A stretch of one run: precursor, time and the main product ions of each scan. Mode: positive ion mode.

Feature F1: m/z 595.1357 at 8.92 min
vs, over 50%: 223.0670 / 225.0428 / 281.0505 / 299.0622 / 300.0622 / 355.0744 | s, 15 to 50%: 224.0713 / 226.0492 / 267.0016 / 282.0567 / 285.0203 / 286.0181 / 302.0613 / 356.0777 | m, 4 to 15%: 143.0894 / 167.0588 / 207.0289 / 208.0401 / 283.0493 / 284.9857 / 297.0835 / 357.0688

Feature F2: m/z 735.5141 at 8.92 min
vs, over 50%: 387.2465 | s, 15 to 50%: 331.1847 / 371.2465 | m, 4 to 15%: 117.0676 / 117.0952 / 125.0709 / 184.0716 / 191.0111 / 203.1494 / 217.1174 / 280.2685 / 283.3023 / 317.1742 / 321.2383 / 332.1994 / 369.2377 / 372.2461 / 390.2651 / 426.2221 / 541.3701 / 561.5225 / 596.4110

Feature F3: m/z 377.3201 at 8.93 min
vs, over 50%: 183.1165 / 251.1856 / 252.1838 / 377.3177 | s, 15 to 50%: 145.0954 / 157.1023 / 169.1007 / 171.1197 / 179.1427 / 185.1330 / 195.1120 / 197.1271 / 199.1477 / 211.1467 / 225.1637 / 237.1659 / 238.1623 / 239.1869 / 253.1895 / 265.1954 / 293.2308 / 321.2325

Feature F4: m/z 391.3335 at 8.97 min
vs, over 50%: 197.1335 / 268.1844 / 391.3383 | s, 15 to 50%: 107.0842 / 109.0996 / 133.1040 / 145.1036 / 149.0954 / 157.1029 / 169.1003 / 171.1199 / 179.1465 / 183.1129 / 205.1579 / 211.1448 / 213.1618 / 225.1700 / 239.1771 / 252.1855 / 253.2049 / 293.2284 / 361.2717

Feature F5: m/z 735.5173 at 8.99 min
vs, over 50%: 317.1727 / 387.2460 | s, 15 to 50%: 125.1355 / 151.0734 / 203.1079 / 220.1000 / 301.1780 / 321.1652 / 331.1886 / 370.2657 / 371.2581 / 387.1626 / 543.3965 / 609.4336 | m, 4 to 15%: 95.0881 / 217.1233 / 233.1164 / 266.0772 / 271.2025 / 318.1769 / 320.2566 / 446.3162

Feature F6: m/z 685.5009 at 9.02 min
vs, over 50%: 317.1685 / 331.1907 | s, 15 to 50%: 179.1441 / 207.1001 / 217.1198 / 318.1749 / 321.2371 / 332.2048 / 337.2307 / 349.2805 / 369.2447 / 370.2384 / 387.2464 / 388.2497 / 390.2722 | m, 4 to 15%: 126.0400 / 153.0892 / 245.1511 / 319.2203 / 336.2709 / 340.1948 / 363.2946

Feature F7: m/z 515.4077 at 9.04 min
vs, over 50%: 343.2645 | s, 15 to 50%: 179.1463 / 344.2664 / 349.2759 / 513.3967 | m, 4 to 15%: 180.1439 / 273.1893 / 286.1879 / 299.1916 / 299.2132 / 300.1998 / 331.2655 / 345.2666 / 350.2705 / 457.3400 / 515.4023

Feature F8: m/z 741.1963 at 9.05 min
vs, over 50%: 299.0610 | s, 15 to 50%: 149.0455 / 167.0561 / 221.0854 / 225.0440 / 239.0934 / 281.0489 / 300.0633 / 341.0186 / 355.0677 / 359.0257 / 360.0274 / 415.0375 | m, 4 to 15%: 282.0488 / 285.0107 / 326.9646 / 342.0229 / 343.0099 / 344.9770 / 361.0257 / 417.0233 / 429.0876

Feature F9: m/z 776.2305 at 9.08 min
vs, over 50%: 355.0681 | s, 15 to 50%: 223.0630 / 267.0004 / 281.0488 / 299.0570 / 300.0627 / 341.0177 / 356.0720 / 359.0330 | m, 4 to 15%: 147.0666 / 167.0580 / 225.0432 / 267.9990 / 282.0535 / 285.0148 / 301.0557 / 342.0159 / 357.0596 / 360.0330 / 371.0995 / 373.1064 / 429.0934

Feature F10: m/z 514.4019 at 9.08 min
vs, over 50%: 457.3305 | s, 15 to 50%: 458.3336 | m, 4 to 15%: 233.1824 / 343.2698 / 349.2829

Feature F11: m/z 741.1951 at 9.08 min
vs, over 50%: 167.0546 / 239.0949 / 281.0543 / 299.0644 / 359.0292 | s, 15 to 50%: 147.0680 / 149.0483 / 223.0777 / 225.0414 / 282.0545 / 300.0630 / 326.9740 / 341.0105 / 342.0318 / 344.9782 / 355.0677 / 360.0302 / 415.0306 / 429.0848 | m, 4 to 15%: 335.1882 / 350.2888 / 430.0829

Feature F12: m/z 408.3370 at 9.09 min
vs, over 50%: 251.1775 | s, 15 to 50%: 151.1109 / 157.1014 / 169.0274 / 175.1124 / 181.1158 / 195.1171 / 207.1117 / 209.1305 / 211.1398 / 225.1624 / 237.1687 / 263.1549 / 263.1806 / 277.2021 / 315.1976 | m, 4 to 15%: 135.1139 / 179.1372 / 205.0914 / 223.1499 / 251.1424 / 281.1982

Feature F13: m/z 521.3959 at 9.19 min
vs, over 50%: 521.3983 | m, 4 to 15%: 96.0784 / 133.9825 / 187.1009 / 197.0886 / 202.0937 / 220.1414 / 236.2038 / 236.2401 / 246.1874 / 251.2617 / 280.2657 / 283.2846 / 289.2313 / 290.2113 / 307.7399 / 350.2745 / 382.3441 / 411.2905 / 426.3047 / 427.2872 / 519.6684

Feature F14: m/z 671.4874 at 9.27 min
vs, over 50%: 162.0179 / 303.1581 | s, 15 to 50%: 155.0813 / 207.1027 / 221.1161 / 305.2054 / 317.1745 / 331.1862 / 335.2608 / 359.2233 / 360.2258 / 401.2729 / 414.2384 | m, 4 to 15%: 147.0845 / 151.1161 / 153.1243 / 163.0190 / 215.1367 / 217.1283 / 221.2295 / 351.2502 / 387.2589

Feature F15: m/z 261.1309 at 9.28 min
vs, over 50%: 261.1313 | m, 4 to 15%: 174.0424 / 203.1354 / 246.9153 | w, up to 4%: 151.1114

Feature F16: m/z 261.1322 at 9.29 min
vs, over 50%: 261.1328 | m, 4 to 15%: 133.0984 / 167.0737 / 170.0597 / 248.1329

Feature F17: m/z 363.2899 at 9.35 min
vs, over 50%: 123.0762 / 179.1407 / 363.2852 | s, 15 to 50%: 107.0894 / 137.0626 / 147.1183 / 149.0337 / 165.1255 / 178.1226 / 193.1189 / 331.2627 / 361.2575 | m, 4 to 15%: 109.0569 / 133.0912 / 133.0998 / 135.0759 / 155.1158 / 193.1611 / 211.0348 / 241.8737 / 251.1734 / 259.2067

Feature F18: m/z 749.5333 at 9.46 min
vs, over 50%: 233.1161 / 331.1871 / 355.2260 / 387.2453 / 401.2604 | s, 15 to 50%: 120.0920 / 177.1254 / 290.1693 / 332.1883 / 349.2697 / 356.2306 / 359.1997 / 362.2545 / 363.2881 / 371.2480 / 385.2653 / 388.2592 / 400.2196 / 403.2707 / 555.3970 / 579.2032 / 749.5237

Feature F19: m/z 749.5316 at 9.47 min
vs, over 50%: 331.1808 / 387.2536 | s, 15 to 50%: 148.0038 / 217.1202 / 233.1182 / 315.2278 / 332.1808 / 345.2041 / 349.2826 / 355.2224 / 359.2134 / 369.2282 / 385.2614 / 388.2632 / 401.2637 / 448.1777 / 469.3008 / 749.5260 | m, 4 to 15%: 287.1451 / 345.2618 / 346.2132 / 364.6846

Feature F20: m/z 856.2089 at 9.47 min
vs, over 50%: 223.0607 / 355.0763 / 357.0689 | s, 15 to 50%: 210.0027 / 268.9921 / 281.0574 / 283.0533 / 285.0019 / 299.0796 / 300.0715 / 345.0078 / 356.0634 / 356.0859 / 358.0703 / 359.0298 / 361.0310 / 373.0939 / 374.0992 / 431.1006 / 447.1281 / 538.1631 / 683.4963

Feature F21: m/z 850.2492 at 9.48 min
vs, over 50%: 355.0666 | s, 15 to 50%: 223.0649 / 225.0411 / 281.0505 / 285.0148 / 341.0143 / 356.0652 / 357.0664 / 359.0273 / 371.1004 / 429.0803 | m, 4 to 15%: 267.0002 / 267.9961 / 286.0056 / 299.0605 / 300.0589 / 343.0189 / 360.0302 / 430.1062 / 431.0753 / 445.1347 / 684.5174

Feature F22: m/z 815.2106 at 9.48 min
vs, over 50%: 239.0924 / 299.0642 / 355.0710 | s, 15 to 50%: 147.1150 / 209.0199 / 221.0863 / 225.0369 / 266.9924 / 281.0501 / 283.0486 / 285.0116 / 356.0753 / 359.0228 / 401.9871 / 415.0467 | m, 4 to 15%: 149.0473 / 207.0365 / 240.0858 / 240.0978 / 267.9923 / 282.0518 / 343.0114

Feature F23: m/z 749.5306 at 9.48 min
vs, over 50%: 331.1841 / 385.2748 / 387.2520 / 401.2634 | s, 15 to 50%: 145.1012 / 203.1034 / 205.1241 / 217.1180 / 233.1188 / 257.2134 / 318.1708 / 332.1972 / 341.2078 / 345.2014 / 355.2161 / 369.2315 / 371.2514 / 383.2535 / 747.5659 | m, 4 to 15%: 109.0257 / 209.1263 / 399.9860

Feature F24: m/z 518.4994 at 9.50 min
vs, over 50%: 262.2548 | s, 15 to 50%: 280.2691 / 316.0338 / 361.3036 | m, 4 to 15%: 119.0798 / 179.1338 / 214.9351 / 219.2087 / 263.2442 / 318.0545 / 403.2150 / 445.1870 / 488.4788

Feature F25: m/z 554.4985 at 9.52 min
vs, over 50%: 284.2972 / 518.5073 / 536.4913 / 536.5219 | s, 15 to 50%: 95.0815 / 138.0627 / 152.1180 / 235.1954 / 252.2234 / 254.2990 / 256.2590 / 264.2641 / 270.2773 / 283.2938 / 285.2858 / 500.4639 / 519.4716 / 519.5286 / 520.4909 / 537.4929 / 537.5401 / 538.5134

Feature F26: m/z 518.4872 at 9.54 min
vs, over 50%: 262.2523 | s, 15 to 50%: 263.2554 | m, 4 to 15%: 95.0725 / 106.0715 / 119.0892 / 133.0926 / 136.1204 / 219.2109 / 220.2131 / 245.2255 / 250.2575 / 256.2706 / 280.2578 / 281.2554 / 311.0737

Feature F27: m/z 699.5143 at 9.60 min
vs, over 50%: 249.1481 / 331.1813 / 335.2546 | s, 15 to 50%: 217.1133 / 218.1229 / 231.1236 / 285.2247 / 318.1670 / 332.1958 / 345.2112 / 347.2544 / 349.2758 / 349.3198 / 350.2841 / 351.2583 / 359.2216 / 369.2313 / 387.2282 / 387.2618 / 388.2556 / 397.2903 / 401.2399

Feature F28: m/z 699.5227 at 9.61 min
vs, over 50%: 331.1855 | s, 15 to 50%: 217.1167 / 332.1895 / 335.2421 / 387.2448 | m, 4 to 15%: 109.1033 / 221.1080 / 235.1340 / 249.1479 / 303.1440 / 334.2415 / 336.2690 / 345.1962 / 348.2505 / 349.2553 / 351.2591 / 371.2420 / 388.2535 / 401.2388 / 401.2707 / 545.3724 / 697.5198

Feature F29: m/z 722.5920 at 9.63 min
vs, over 50%: 349.2710 / 365.2631 | s, 15 to 50%: 147.1243 / 181.1234 / 279.1931 / 279.2063 / 347.2563 / 350.2744 / 363.2878 / 366.2931 / 371.2443 | m, 4 to 15%: 163.1427 / 175.1460 / 183.1181 / 183.1378 / 223.2221 / 229.0840 / 293.2270 / 337.2795 / 376.2887 / 514.9582 / 720.5848

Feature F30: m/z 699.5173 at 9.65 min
vs, over 50%: 331.1853 | s, 15 to 50%: 221.1144 / 317.1837 / 332.1904 / 335.2695 / 345.2166 / 387.2583 | m, 4 to 15%: 187.1067 / 203.1125 / 235.1323 / 318.1882 / 336.2677 / 338.1906 / 346.2227 / 347.2409 / 349.2819 / 359.2173 / 359.2481 / 363.2845 / 388.2511 / 401.2628 / 697.5735

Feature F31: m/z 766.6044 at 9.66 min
vs, over 50%: 184.0776 | s, 15 to 50%: 766.6028 | m, 4 to 15%: 151.0746 / 176.9918 / 184.0318 / 185.0890 / 190.9179 / 203.0605 / 223.0944 / 301.8849 / 319.0438 / 323.2612 / 335.1951 / 357.2161 / 393.3018 / 397.2138 / 418.1287 / 453.3953 / 472.2998 / 485.1269 / 590.4653 / 599.4250

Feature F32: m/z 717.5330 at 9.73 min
vs, over 50%: 123.1265 / 147.9986 / 153.1246 / 157.0399 / 179.1402 / 186.1362 / 253.1938 / 277.0572 / 321.0588 / 356.0768 / 363.2902 / 408.2891 / 432.2193 / 435.2754 / 490.2409 / 498.3011 / 552.3483 / 619.4030 / 630.5024 / 633.5105 / 699.5936 / 715.5687

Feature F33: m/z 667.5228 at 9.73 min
vs, over 50%: 667.5275 | s, 15 to 50%: 121.1038 / 142.0337 / 162.0136 / 175.1235 / 177.1581 / 622.0247 / 623.0431 / 665.4460 / 665.5211 | m, 4 to 15%: 137.0645 / 185.0775 / 216.1141 / 249.0853 / 271.2128 / 311.2354 / 314.1812 / 353.2050 / 359.0527 / 424.8927 / 471.3500 / 609.4136

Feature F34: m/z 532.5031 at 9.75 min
vs, over 50%: 276.2684 | s, 15 to 50%: 262.2553 / 277.2679 / 294.2787 / 473.2391 | m, 4 to 15%: 108.0799 / 114.0937 / 117.9716 / 124.0854 / 134.0329 / 149.1244 / 165.1585 / 201.8593 / 216.1741 / 217.2014 / 237.1411 / 259.2399 / 260.2393 / 363.1265 / 377.7801 / 415.8084 / 456.2442

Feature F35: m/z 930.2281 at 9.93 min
vs, over 50%: 930.2170 | s, 15 to 50%: 168.0533 / 225.0473 / 284.9993 / 286.9966 / 299.0505 / 299.0773 / 300.0551 / 355.0643 / 356.0678 / 357.0698 / 358.0691 / 359.0208 / 360.0266 / 361.0201 / 373.1019 | m, 4 to 15%: 281.0486 / 371.1024 / 429.0841 / 430.0809 / 431.0880 / 432.0869

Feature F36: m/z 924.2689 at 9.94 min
vs, over 50%: 355.0683 | s, 15 to 50%: 223.0639 / 267.0001 / 281.0516 / 299.0604 / 341.0214 / 356.0709 / 359.0284 / 371.1003 / 429.0885 | m, 4 to 15%: 225.0446 / 285.0073 / 297.0787 / 300.0584 / 357.0725 / 360.0331 / 372.1027 / 373.0871 / 430.0852 / 431.0862 / 445.1195 / 446.1145

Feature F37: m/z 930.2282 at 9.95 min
vs, over 50%: 299.0630 / 355.0737 / 356.0734 / 357.0696 / 930.2223 | s, 15 to 50%: 126.9689 / 225.0576 / 281.0465 / 285.0202 / 287.0044 / 300.0599 / 301.0594 / 341.0161 / 342.0218 / 343.0182 / 358.0705 / 359.0452 / 371.1103 / 373.0968 / 429.0877 / 431.1013 / 446.1199

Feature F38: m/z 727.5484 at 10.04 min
vs, over 50%: 217.1217 / 387.2488 | s, 15 to 50%: 113.0627 / 115.9562 / 203.1016 / 221.1133 / 222.0056 / 231.2206 / 290.0598 / 318.1872 / 331.1969 / 346.2444 / 359.2289 / 371.2556 / 388.2529 / 389.2691 / 401.2657 / 415.2766 / 418.0376 / 620.4542 / 685.4464 / 725.6503

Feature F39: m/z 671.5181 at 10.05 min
vs, over 50%: 669.5401 | s, 15 to 50%: 117.9542 / 121.1058 / 148.1138 / 162.0174 / 181.1178 / 273.2752 / 313.2051 / 315.1882 / 321.2444 / 394.1968 / 455.0121 / 568.9918 / 667.5131 / 668.3833 / 668.5370 | m, 4 to 15%: 217.0449 / 251.1238 / 266.2656 / 337.1019 / 349.2686 / 434.3532

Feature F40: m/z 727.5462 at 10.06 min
vs, over 50%: 331.1897 / 345.2043 | s, 15 to 50%: 177.1691 / 217.1161 / 218.1289 / 259.1889 / 277.1757 / 300.0744 / 313.2913 / 317.1571 / 333.1870 / 346.2226 / 363.2780 / 379.3037 / 387.2451 / 387.2769 / 389.2704 / 399.2840 / 401.2746 / 415.2809 / 446.1627 / 668.1390

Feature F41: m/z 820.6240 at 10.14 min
vs, over 50%: 147.1257 / 173.0808 / 175.9443 / 235.0950 / 251.0424 / 287.9769 / 293.1371 / 321.2361 / 331.1392 / 335.2557 / 409.2089 / 465.0884 / 504.9550 / 543.0117 / 655.9545 / 665.4317 / 710.9955 / 715.9803 / 732.3568 / 734.9478 / 755.3067 / 770.5416

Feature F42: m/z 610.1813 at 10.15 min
vs, over 50%: 285.0089 / 355.0703 | s, 15 to 50%: 149.0443 / 167.0582 / 207.0261 / 221.0847 / 239.0954 / 267.0069 / 281.0548 / 299.0644 / 310.3198 / 344.9714 / 356.0698 / 357.0292 / 357.0630 / 373.0892 / 400.9980 | m, 4 to 15%: 115.9655 / 241.0900 / 283.0380 / 288.0114 / 299.0078

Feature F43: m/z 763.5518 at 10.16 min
vs, over 50%: 184.0692 / 345.2025 / 401.2628 | s, 15 to 50%: 141.1292 / 173.0886 / 217.1190 / 346.1969 / 347.1601 / 355.2222 / 362.2451 / 385.2620 / 393.1797 / 402.2666 / 461.2886 / 531.0832 / 551.3156 / 707.5267 / 761.6154 | m, 4 to 15%: 124.0456 / 164.0876 / 402.2215 / 463.1922

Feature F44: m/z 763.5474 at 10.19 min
vs, over 50%: 184.0739 / 345.2061 / 401.2659 | s, 15 to 50%: 217.1120 / 233.1068 / 346.2016 / 355.2261 / 402.2735 / 763.5506 | m, 4 to 15%: 125.0027 / 181.0607 / 184.1060 / 269.3155 / 276.1475 / 383.2571 / 385.2809 / 394.2570 / 404.2859 / 478.2044 / 561.3350 / 569.4142 / 621.4225

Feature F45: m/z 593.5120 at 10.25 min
vs, over 50%: 593.5063 | s, 15 to 50%: 296.2630 / 309.1470 / 310.3080 / 345.7275 / 351.0191 / 452.9969 / 555.4379 / 591.3845 | m, 4 to 15%: 133.9749 / 185.9846 / 227.0578 / 297.1299 / 334.2452 / 349.2647 / 352.2610 / 389.1286 / 455.0862 / 469.2108 / 525.0656 / 591.1753 / 591.5738

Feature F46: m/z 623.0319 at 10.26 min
vs, over 50%: 540.0016 / 623.0274 | s, 15 to 50%: 393.9729 / 477.9910 / 558.0137 / 621.4194 | m, 4 to 15%: 269.9401 / 271.9319 / 290.9299 / 291.9435 / 329.9513 / 331.9542 / 351.9602 / 353.9588 / 379.1833 / 413.9887 / 415.9920 / 455.9843 / 457.9889 / 475.9947 / 478.9905 / 541.0059

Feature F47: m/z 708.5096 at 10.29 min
vs, over 50%: 495.2667 / 551.3282 / 607.3950 / 663.4504 | s, 15 to 50%: 439.2048 / 496.2708 / 552.3377 / 608.3928 / 664.4648 | m, 4 to 15%: 97.1316 / 115.0742 / 360.2605 / 385.2203 / 405.3365 / 440.2018 / 495.3367 / 497.2488 / 553.3449 / 607.4554 / 609.3934 / 663.3967 / 665.4460

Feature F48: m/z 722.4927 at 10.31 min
vs, over 50%: 685.4361 | s, 15 to 50%: 495.2677 / 551.3292 / 607.3916 | m, 4 to 15%: 496.2693 / 552.3332 / 608.3927 / 663.4531 / 664.4573 / 686.4414

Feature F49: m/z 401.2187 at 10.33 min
vs, over 50%: 352.6808 | s, 15 to 50%: 117.9625 / 147.1169 / 353.1892 / 353.6788 | m, 4 to 15%: 115.9688 / 119.9590 / 126.9788 / 203.9483 / 222.0231 / 248.0817 / 299.9954 / 319.0053 / 319.9791 / 329.9911 / 339.9919 / 340.9879 / 345.1680 / 346.6583 / 348.9903 / 354.1872 / 394.9616

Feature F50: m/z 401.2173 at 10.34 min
vs, over 50%: 352.6781 | s, 15 to 50%: 115.9631 / 133.9713 / 264.0953 / 325.1504 / 353.1775 / 353.6882 | m, 4 to 15%: 98.9584 / 117.9617 / 153.9796 / 271.1097 / 299.9810 / 309.0493 / 311.9555 / 319.9740 / 349.9926 / 354.1809 / 359.9475 / 371.9689 / 372.9887 / 386.8844 / 397.9654

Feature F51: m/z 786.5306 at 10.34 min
vs, over 50%: 124.0880 | s, 15 to 50%: 111.0345 / 125.0777 / 127.0872 / 167.0867 / 175.0463 / 229.0983 / 363.3027 / 425.3743 / 527.3098 / 582.9620 / 607.3929 / 608.4190 / 621.4307 / 729.4836 | m, 4 to 15%: 175.9534 / 299.0128 / 439.2222 / 475.0165 / 484.2559 / 495.2691 / 783.1945

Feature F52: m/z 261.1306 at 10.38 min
vs, over 50%: 261.1285 | m, 4 to 15%: 173.0061 / 203.9398 / 215.8913 / 222.1938 / 228.1542 / 228.8968 / 233.8984 / 243.1274

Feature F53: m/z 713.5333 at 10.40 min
vs, over 50%: 217.1232 / 249.1429 / 401.2627 | s, 15 to 50%: 139.0089 / 197.0488 / 218.1248 / 317.1675 / 345.2030 / 346.2113 / 347.2665 / 351.2410 / 355.1497 / 362.2804 / 363.2951 / 366.2875 / 385.2628 / 403.2812 / 425.2732 / 465.0259 | m, 4 to 15%: 321.0148 / 361.2878 / 417.2275

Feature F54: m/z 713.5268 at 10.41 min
vs, over 50%: 217.1211 / 249.1475 / 345.2081 | s, 15 to 50%: 301.2274 / 346.2155 / 348.2727 / 401.2654 / 645.4857 | m, 4 to 15%: 162.0153 / 194.1246 / 214.0595 / 261.2184 / 303.1927 / 347.2747 / 373.2747 / 385.2788 / 386.2686 / 418.1577 / 445.2750 / 467.2152 / 496.2631 / 600.5416

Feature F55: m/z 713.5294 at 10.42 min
vs, over 50%: 217.1237 / 345.2086 / 401.2706 | s, 15 to 50%: 152.9988 / 192.1495 / 218.1271 / 249.1459 / 250.1488 / 317.1761 / 346.2058 / 349.2744 / 350.2847 / 351.2586 / 374.2346 / 394.2735 / 403.2809 / 559.5258 | m, 4 to 15%: 174.0770 / 204.1023 / 330.9782 / 431.0118 / 569.3859

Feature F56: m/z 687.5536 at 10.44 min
vs, over 50%: 339.2883 / 371.2578 / 685.4437 | s, 15 to 50%: 340.2882 / 687.5491 | m, 4 to 15%: 117.9578 / 189.0492 / 195.0062 / 255.1620 / 339.3856 / 341.3073 / 352.0161 / 373.2603 / 405.2004 / 423.1928 / 441.1441 / 559.5329 / 621.4119 / 622.4224 / 655.4674 / 684.5906 / 685.5175

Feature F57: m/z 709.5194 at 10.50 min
vs, over 50%: 393.2394 | s, 15 to 50%: 394.2369 / 395.2512 / 709.5134 | m, 4 to 15%: 133.1012 / 155.0455 / 221.1205 / 291.2240 / 331.1992 / 345.1928 / 346.8914 / 349.2823 / 357.2468 / 361.2589 / 363.3100 / 450.2206 / 495.2862 / 551.3289 / 552.3277 / 643.4507 / 666.8478 / 707.4218

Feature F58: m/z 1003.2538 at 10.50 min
vs, over 50%: 1003.2483 | s, 15 to 50%: 134.9949 / 301.0520 / 301.0757 / 355.0723 / 356.0695 / 357.0684 / 362.0440 / 371.0922 / 373.1061 | m, 4 to 15%: 240.0971 / 258.1407 / 299.2867 / 368.9868 / 374.1086 / 379.0408 / 431.0951 / 433.0792 / 447.1421 / 511.1647 / 686.7974 / 986.5247

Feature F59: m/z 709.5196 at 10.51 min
vs, over 50%: 393.2370 | s, 15 to 50%: 331.1906 / 394.2445 / 706.4534 / 709.5192 | m, 4 to 15%: 109.0285 / 184.0072 / 192.9767 / 214.0159 / 345.2009 / 349.2663 / 349.2908 / 353.0848 / 363.2978 / 395.2454 / 450.2288 / 452.2119 / 551.3286 / 607.3864 / 663.4518 / 707.4302 / 707.4841

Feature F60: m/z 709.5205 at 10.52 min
vs, over 50%: 393.2349 | s, 15 to 50%: 361.2589 / 394.2382 / 450.2319 / 551.3249 / 707.4435 / 709.5112 | m, 4 to 15%: 107.9704 / 205.1196 / 331.1760 / 343.2138 / 366.2390 / 392.2445 / 394.2048 / 395.2850 / 397.2534 / 446.9918 / 495.2633 / 496.3087 / 551.2931 / 603.3941 / 707.5739

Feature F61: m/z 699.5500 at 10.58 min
vs, over 50%: 393.2358 | s, 15 to 50%: 191.1066 / 233.1284 / 247.1415 / 256.1631 / 315.1942 / 327.2224 / 349.2800 / 355.2267 / 362.9917 / 385.2747 / 403.2615 / 448.0597 / 697.5854 / 699.5591 | m, 4 to 15%: 115.9654 / 184.0291 / 219.1433 / 274.1931 / 303.1916 / 421.0186 / 653.5176

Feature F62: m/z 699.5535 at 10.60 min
vs, over 50%: 315.1962 / 393.2341 | s, 15 to 50%: 205.1308 / 233.1155 / 355.2238 / 633.4690 / 633.5140 / 634.4946 / 697.3522 / 697.5670 | m, 4 to 15%: 134.1079 / 263.1625 / 267.0153 / 313.1803 / 353.0138 / 377.1199 / 385.2829 / 401.2813 / 493.0119 / 507.9748 / 533.1353 / 653.5373

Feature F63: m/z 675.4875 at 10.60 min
vs, over 50%: 393.2362 | s, 15 to 50%: 394.2290 | m, 4 to 15%: 122.9149 / 154.0217 / 158.9652 / 181.9502 / 257.8376 / 269.0070 / 305.9894 / 309.1970 / 321.2713 / 352.2912 / 371.2704 / 373.0937 / 375.2625 / 395.2351 / 481.2521 / 509.0470 / 591.1025 / 619.4412 / 672.5206 / 673.5246

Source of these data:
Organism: Oculina patagonica
Acquired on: maXis
Study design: Oculina patagonica corals and the pathogens Vibrio mediterranei and Vibrio coralliilyticus were studied alone and together, in petri-dish cultures and in coral experiments at 20 and 28 °C. Corals were uninfected, infected, or exposed to vibrios enclosed in dialysis membranes. The aim was to see how Vibrio competition changes coral metabolomes.
Treatment: coral with the two vibrios in separate membranes
Setting: 28 °C
Method: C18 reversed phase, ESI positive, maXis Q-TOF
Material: coral tissue
Study: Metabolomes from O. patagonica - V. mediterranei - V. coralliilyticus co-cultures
